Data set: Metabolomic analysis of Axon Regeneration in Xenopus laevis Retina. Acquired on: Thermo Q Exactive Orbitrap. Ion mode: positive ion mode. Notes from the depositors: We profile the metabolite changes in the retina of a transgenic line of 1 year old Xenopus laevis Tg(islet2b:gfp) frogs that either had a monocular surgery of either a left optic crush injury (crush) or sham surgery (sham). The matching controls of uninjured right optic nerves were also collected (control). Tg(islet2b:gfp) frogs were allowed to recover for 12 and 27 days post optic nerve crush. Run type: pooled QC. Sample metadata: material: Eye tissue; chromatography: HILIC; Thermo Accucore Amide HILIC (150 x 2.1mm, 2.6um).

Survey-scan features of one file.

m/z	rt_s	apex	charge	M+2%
87.1001	4	3.4e5	-	-
103.0949	4	1.4e5	-	-
101.1075	4	6.6e4	-	-
132.1016	11	6.0e5	-	-
346.3092	11	5.9e5	1	-
610.3698	11	5.9e5	1	26
566.3438	11	5.7e5	1	33
95.0606	11	5.5e5	-	-
328.2319	11	5.5e5	1	-
308.2421	11	5.5e5	1	-
620.4350	11	5.4e5	1	-
118.1226	11	5.1e5	-	-
493.3119	11	5.0e5	1	-
365.1560	11	4.8e5	1	-
251.1845	11	4.7e5	1	-
127.1228	11	4.6e5	-	-
296.2422	11	4.6e5	1	-
203.1748	11	4.5e5	1	-
654.3959	11	4.4e5	1	34
215.1248	11	4.4e5	1	-
155.1538	11	4.3e5	-	-
228.2679	11	4.3e5	1	-
337.1453	11	4.3e5	1	-
371.0911	11	4.3e5	1	-
130.1588	11	4.2e5	-	-
488.3566	11	4.2e5	1	-
522.3177	11	4.0e5	1	-
69.0453	11	4.0e5	-	-
437.2343	11	3.9e5	1	-
409.1821	11	3.8e5	1	-
326.3770	11	3.7e5	1	-
372.2580	11	3.6e5	-	-
268.2110	11	3.6e5	1	-
336.2732	11	3.6e5	1	-
537.3381	11	3.6e5	1	-
155.1441	11	3.5e5	-	-
326.2527	11	3.4e5	-	-
527.2729	11	3.4e5	1	37
476.3051	11	3.4e5	1	-
318.2782	11	3.3e5	1	-
698.4221	11	3.3e5	-	-
321.1299	11	3.3e5	-	-
597.3380	11	3.2e5	1	-
664.4610	11	3.2e5	1	-
631.2991	11	3.2e5	1	35
387.0859	11	3.0e5	1	-
553.3119	11	3.0e5	1	-
146.9799	11	3.0e5	-	-
483.2469	11	3.0e5	1	24
116.1070	11	3.0e5	-	-
571.2990	11	2.9e5	1	32
270.2783	11	2.9e5	-	-
453.2081	11	2.9e5	1	-
114.1277	11	2.9e5	-	-
444.3305	11	2.8e5	1	-
641.3640	11	2.7e5	1	-
301.0742	11	2.7e5	1	-
581.3641	11	2.7e5	1	-
212.1486	11	2.7e5	-	-
449.2858	11	2.7e5	1	-
119.1178	11	2.6e5	-	-
81.0452	11	2.5e5	-	-
587.2730	11	2.5e5	1	41
478.2916	11	2.4e5	1	24
371.2392	11	2.4e5	-	-
342.3355	11	2.4e5	-	-
615.3251	11	2.4e5	1	24
87.0921	11	2.3e5	-	-
100.1123	11	2.3e5	-	-
708.4872	11	2.3e5	1	-
242.2834	11	2.2e5	-	-
296.2937	11	2.2e5	1	-
160.1328	11	2.2e5	-	-
481.2603	11	2.2e5	1	-
520.3312	11	2.2e5	-	-
675.3251	11	2.2e5	1	34
366.2910	11	2.2e5	1	21
285.3274	11	2.1e5	-	-
625.3903	11	2.1e5	1	-
497.2342	11	2.1e5	-	-
271.1507	11	2.1e5	-	-
354.2838	11	2.1e5	-	-
495.0889	11	2.1e5	1	-
348.3250	11	2.1e5	1	-
472.3619	11	2.0e5	1	-
742.4483	11	2.0e5	1	-
368.4239	11	2.0e5	1	-
329.1923	11	1.9e5	-	-
312.2886	11	1.9e5	-	-
516.3880	11	1.9e5	1	-
405.0520	11	1.9e5	1	38
173.0780	11	1.9e5	-	-
416.2841	11	1.9e5	-	-
389.2496	11	1.9e5	-	-
129.1384	11	1.8e5	-	-
195.1222	11	1.8e5	-	-
350.1657	11	1.8e5	-	-
330.3144	11	1.8e5	-	-
153.1382	11	1.8e5	-	-
101.1075	11	1.8e5	-	-
255.1558	11	1.7e5	-	-
338.2596	11	1.7e5	-	-
685.3901	11	1.7e5	-	-
289.1402	11	1.7e5	-	-
141.1382	11	1.7e5	-	-
302.2833	11	1.6e5	-	-
509.2859	11	1.6e5	-	-
111.0917	11	1.6e5	-	-
270.3146	11	1.6e5	-	-
314.3042	11	1.5e5	-	-
659.3512	11	1.5e5	1	-
239.1481	11	1.5e5	-	-
118.0862	11	1.5e5	-	-
506.3230	11	1.5e5	-	-
91.0544	11	1.5e5	-	-
233.0778	11	1.5e5	-	-
479.0940	11	1.4e5	-	-
158.1535	11	1.4e5	-	-
347.1818	11	1.4e5	-	-
90.0917	11	1.4e5	-	-
719.3511	11	1.4e5	-	-
703.3772	11	1.4e5	-	-
322.1343	11	1.4e5	-	-
405.2598	11	1.3e5	-	-
543.2468	11	1.3e5	-	-
245.1351	11	1.3e5	-	-
183.1618	11	1.3e5	-	-
391.1922	11	1.3e5	-	-
511.0840	11	1.3e5	-	-
106.0652	11	1.2e5	-	-
763.3775	11	1.2e5	-	-
202.1796	11	1.2e5	-	-
303.1405	11	1.2e5	-	-
374.3405	11	1.2e5	-	-
634.4506	11	1.2e5	-	-
474.2905	11	1.2e5	-	-
327.2495	11	1.2e5	-	-
590.4243	11	1.2e5	-	-
462.2965	11	1.1e5	1	-
507.3270	11	1.1e5	-	-
188.1640	11	1.1e5	-	-
541.2603	11	1.1e5	-	-
373.2185	11	1.1e5	-	-
557.1777	11	1.1e5	-	-
342.1008	11	1.1e5	-	-
439.2208	11	1.1e5	-	-
414.3352	11	1.1e5	-	-
258.2782	11	1.1e5	-	-
499.2207	11	1.1e5	-	-
312.3615	11	1.1e5	-	-
254.2834	11	1.1e5	-	-
560.4140	11	1.1e5	-	-
259.1507	11	1.1e5	-	-
174.1484	11	1.0e5	-	-
97.0763	11	1.0e5	-	-
280.2991	11	1.0e5	-	-
550.3489	11	1.0e5	-	-
669.4163	11	1.0e5	-	-
786.4744	11	1.0e5	1	-
551.3530	11	1.0e5	-	-
525.2867	11	1.0e5	-	-
428.3357	11	1.0e5	-	-
752.5132	11	9.9e4	-	-
368.3510	11	9.6e4	-	-
315.1768	11	9.6e4	-	-
144.1379	11	9.5e4	-	-
174.1848	11	9.4e4	-	-
400.3045	11	9.4e4	-	-
341.2651	11	9.4e4	-	-
339.1285	11	9.3e4	-	-
340.3198	11	9.2e4	-	-
425.2859	11	9.0e4	-	-
117.1022	11	9.0e4	-	-
434.2656	11	8.9e4	-	-
347.1665	11	8.9e4	-	-
132.0030	11	8.8e4	-	-
71.0820	11	8.6e4	-	-
339.1191	11	8.6e4	-	-
193.1808	11	8.5e4	-	-
729.4164	11	8.5e4	-	-
121.9743	11	8.3e4	-	-
546.3983	11	8.3e4	-	-
122.0963	11	8.3e4	-	-
564.3571	11	8.2e4	-	-
272.2938	11	8.1e4	-	-
150.1273	11	8.0e4	-	-
108.0808	11	7.9e4	-	-
141.1019	11	7.9e4	-	-
355.2808	11	7.9e4	-	-
594.3750	11	7.8e4	-	-
465.2596	11	7.8e4	-	-
441.1753	11	7.5e4	-	-
200.2002	11	7.4e4	-	-
115.1230	11	7.3e4	-	-
385.2911	11	7.3e4	-	-
602.2354	11	7.2e4	-	-
254.1953	11	7.1e4	-	-
228.2316	11	7.1e4	-	-
293.0446	11	7.0e4	-	-
214.2159	11	7.0e4	-	-
186.1847	11	7.0e4	-	-
75.0940	11	6.8e4	-	-
380.2125	11	6.6e4	-	-
678.4767	11	6.5e4	-	-
336.3098	11	6.5e4	-	-
169.1331	11	6.5e4	-	-
796.5393	11	6.5e4	-	-
747.4035	11	6.4e4	-	-
482.4034	11	6.4e4	-	-
713.4424	11	6.4e4	-	-
545.2440	11	6.4e4	-	-
126.1276	11	6.4e4	-	-
317.1926	11	6.4e4	-	-
595.3792	11	6.3e4	-	-
322.2942	11	6.3e4	-	-
278.0666	11	6.2e4	-	-
130.1224	11	6.2e4	-	-
502.3720	11	6.2e4	-	-
457.1312	11	6.1e4	-	-
280.1900	11	6.1e4	-	-
283.1742	11	6.0e4	-	-
172.1691	11	5.9e4	-	-
231.1196	11	5.9e4	-	-
417.2078	11	5.9e4	-	-
329.1712	11	5.8e4	-	-
342.2110	11	5.8e4	-	-
124.0755	11	5.8e4	-	-
556.4402	11	5.8e4	-	-
116.1433	11	5.8e4	-	-
172.9793	11	5.7e4	-	-
131.0635	11	5.7e4	-	-
143.1175	11	5.6e4	-	-
380.3359	11	5.5e4	-	-
138.0910	11	5.5e4	-	-
136.1118	11	5.5e4	-	-
403.0808	11	5.5e4	-	-
334.2861	11	5.4e4	-	-
181.1693	11	5.4e4	-	-
91.0535	11	5.4e4	-	-
172.1327	11	5.4e4	-	-
338.1658	11	5.4e4	-	-
205.1905	11	5.3e4	-	-
290.1662	11	5.3e4	-	-
295.0779	11	5.1e4	-	-
639.4056	11	5.1e4	-	-
171.1487	11	5.0e4	-	-
408.2436	11	5.0e4	-	-
148.9930	11	4.9e4	-	-
259.1144	11	4.9e4	-	-
526.4298	11	4.9e4	-	-
212.2002	11	4.9e4	-	-
295.0874	11	4.9e4	-	-
148.0964	11	4.9e4	-	-
209.2006	11	4.8e4	-	-
340.2566	11	4.8e4	-	-
630.2667	11	4.7e4	-	-
299.1822	11	4.7e4	-	-
408.3670	11	4.7e4	-	-
638.4012	11	4.6e4	-	-
421.0468	11	4.6e4	-	-
240.9663	11	4.6e4	-	-
128.1431	11	4.6e4	-	-
276.2680	11	4.5e4	-	-
648.4660	11	4.5e4	-	-
242.2469	11	4.5e4	-	-
512.4143	11	4.4e4	-	-
540.4457	11	4.4e4	-	-
386.2369	11	4.4e4	-	-
570.4561	11	4.4e4	-	-
705.1330	11	4.4e4	-	-
701.4216	11	4.3e4	-	-
208.1325	11	4.2e4	-	-
552.3459	11	4.2e4	-	-
508.3203	11	4.1e4	-	-
424.3619	11	4.1e4	-	-
90.9769	16	6.3e4	-	-
460.3102	17	9.4e4	-	-
373.2612	17	3.6e4	-	-
69.0453	20	5.0e5	-	-
167.1538	20	4.7e5	-	-
81.0452	20	3.9e5	-	-
346.3093	20	3.3e5	-	-
371.0911	20	3.1e5	1	-
203.1749	20	3.1e5	-	-
493.3120	20	2.8e5	1	-
127.1228	20	2.8e5	-	-
365.1560	20	2.3e5	-	-
326.3769	20	2.3e5	1	-
597.3380	20	2.2e5	1	-
527.2731	20	2.2e5	-	-
155.1440	20	2.1e5	-	-
387.0858	20	2.1e5	1	-
409.1821	20	1.8e5	1	-
301.0742	20	1.8e5	-	-
321.1299	20	1.8e5	-	-
278.1166	20	1.7e5	-	-
101.1075	20	1.7e5	-	-
90.0917	20	1.7e5	-	-
553.3119	20	1.6e5	1	-
631.2991	20	1.6e5	1	35
581.3643	20	1.5e5	-	-
641.3640	20	1.5e5	1	-
587.2730	20	1.5e5	1	46
483.2468	20	1.5e5	-	-
270.2783	20	1.5e5	-	-
97.0762	20	1.5e5	-	-
111.0917	20	1.5e5	-	-
312.2885	20	1.5e5	-	-
271.1507	20	1.4e5	-	-
615.3251	20	1.4e5	-	-
453.2081	20	1.4e5	-	-
160.1328	20	1.4e5	-	-
106.0652	20	1.4e5	-	-
277.1041	20	1.4e5	-	-
342.3355	20	1.4e5	-	-
449.2857	20	1.3e5	1	-
625.3903	20	1.3e5	-	-
94.0654	20	1.2e5	-	-
296.2938	20	1.2e5	-	-
675.3252	20	1.2e5	-	-
338.2596	20	1.2e5	-	-
84.0641	20	1.2e5	-	-
685.3903	20	1.2e5	-	-
285.3272	20	1.2e5	-	-
405.0519	20	1.1e5	-	-
371.2392	20	1.1e5	-	-
543.2469	20	1.0e5	-	-
389.2496	20	1.0e5	-	-
329.1924	20	1.0e5	-	-
75.0939	20	1.0e5	-	-
479.0941	20	9.9e4	-	-
330.3144	20	9.7e4	-	-
320.2937	20	9.4e4	-	-
719.3511	20	9.1e4	-	-
81.9882	20	9.1e4	-	-
509.2861	20	9.0e4	-	-
374.3405	20	8.6e4	-	-
391.1922	20	8.6e4	-	-
314.2006	20	8.3e4	-	-
108.0808	20	8.1e4	-	-
280.0864	20	7.6e4	-	-
254.2834	20	7.5e4	-	-
669.4163	20	7.2e4	-	-
497.2342	20	7.1e4	-	-
368.3510	20	6.9e4	-	-
340.3199	20	6.9e4	-	-
502.3721	20	6.6e4	-	-
347.1663	20	6.2e4	-	-
572.3023	20	6.1e4	-	-
729.4162	20	6.0e4	-	-
319.2816	20	5.7e4	-	-
82.0530	20	5.6e4	-	-
99.0919	20	5.5e4	-	-
85.0764	20	5.4e4	-	-
373.2186	20	5.4e4	-	-
441.1751	20	5.4e4	-	-
439.2208	20	5.3e4	-	-
414.3351	20	5.3e4	-	-
541.2606	20	5.2e4	-	-
677.3214	20	4.9e4	-	-
485.2440	20	4.8e4	-	-
231.1196	20	4.7e4	-	-
608.3833	20	4.7e4	-	-
351.1688	20	4.5e4	-	-
550.6269	20	4.5e4	-	-
294.2265	20	4.2e4	-	-
521.3350	20	4.1e4	-	-
342.2109	20	4.0e4	-	-
392.2124	20	3.9e4	-	-
134.0960	20	3.8e4	-	-
243.2868	20	3.7e4	-	-
617.3214	20	3.6e4	-	-
378.1965	20	3.5e4	-	-
233.2004	25	5.9e5	1	-
144.9817	25	5.6e5	-	-
282.3146	25	5.5e5	1	8
132.1015	25	5.2e5	-	-
167.1537	25	4.7e5	1	-
139.1225	25	4.5e5	1	-
215.1247	25	3.6e5	1	-
127.1227	25	3.5e5	-	-
228.2678	25	3.4e5	1	-
118.1225	25	3.3e5	-	-
299.3127	25	3.2e5	-	-
291.2153	25	2.9e5	-	-
155.1538	25	2.9e5	1	-
203.1748	25	2.9e5	-	-
195.1221	25	2.9e5	-	-
146.9798	25	2.7e5	-	-
155.1440	25	2.4e5	-	-
147.1204	25	2.4e5	-	-
239.1480	25	2.2e5	-	-
309.2258	25	2.0e5	-	-
301.0740	25	1.9e5	-	-
277.0768	25	1.8e5	-	-
116.1069	25	1.7e5	-	-
119.1178	25	1.7e5	-	-
160.1327	25	1.6e5	-	-
242.2833	25	1.4e5	-	-
153.1381	25	1.3e5	-	-
